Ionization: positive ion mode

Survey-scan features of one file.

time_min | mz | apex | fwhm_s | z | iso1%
16.41 | 648.617 | 5.0e1 | 3 | - | -
16.41 | 563.525 | 3.6e1 | 3 | - | -
16.41 | 139.985 | 3.1e1 | 6 | - | -
16.41 | 547.487 | 2.8e1 | 9 | - | -
16.41 | 575.515 | 2.8e1 | 4 | - | -
16.41 | 140.996 | 2.0e1 | 4 | - | -
16.41 | 713.644 | 1.7e1 | 4 | - | -
16.41 | 593.562 | 5.4e1 | 7 | - | -
16.41 | 678.662 | 4.3e1 | 4 | - | -
16.41 | 658.593 | 4.1e1 | 5 | - | -
16.41 | 619.584 | 4.0e1 | 4 | - | -
16.41 | 631.581 | 3.3e1 | 5 | - | -
16.41 | 520.466 | 3.0e1 | 5 | - | -
16.41 | 526.514 | 2.8e1 | 4 | - | -
16.41 | 498.489 | 2.6e1 | 9 | - | -
16.41 | 703.661 | 2.4e1 | 7 | - | -
16.42 | 406.324 | 4.5e1 | 5 | - | -
16.42 | 644.589 | 3.8e1 | 4 | - | -
16.42 | 589.534 | 3.7e1 | 10 | - | -
16.42 | 103.955 | 3.1e1 | 16 | - | -
16.42 | 445.302 | 2.8e1 | 3 | - | -
16.42 | 443.332 | 2.4e1 | 3 | - | -
16.42 | 881.600 | 2.1e1 | 5 | - | -
16.42 | 876.650 | 2.1e1 | 5 | - | -
16.42 | 464.405 | 1.8e1 | 3 | - | -
16.43 | 646.610 | 6.3e1 | 11 | - | -
16.43 | 620.597 | 6.1e1 | 4 | - | -
16.43 | 621.597 | 5.1e1 | 4 | - | -
16.43 | 605.561 | 4.1e1 | 3 | - | -
16.43 | 569.574 | 2.2e1 | 4 | - | -
16.43 | 491.409 | 1.8e1 | 4 | - | -
16.44 | 554.553 | 5.5e1 | 4 | - | -
16.44 | 617.565 | 3.8e1 | 6 | - | -
16.44 | 184.984 | 3.2e1 | 15 | - | -
16.44 | 102.124 | 3.1e1 | 7 | - | -
16.44 | 111.518 | 1.4e1 | 8 | - | -
16.45 | 596.588 | 4.9e1 | 4 | - | -
16.45 | 567.563 | 4.0e1 | 9 | - | -
16.45 | 545.452 | 1.9e1 | 2 | - | -
16.46 | 601.519 | 4.5e1 | 7 | - | -
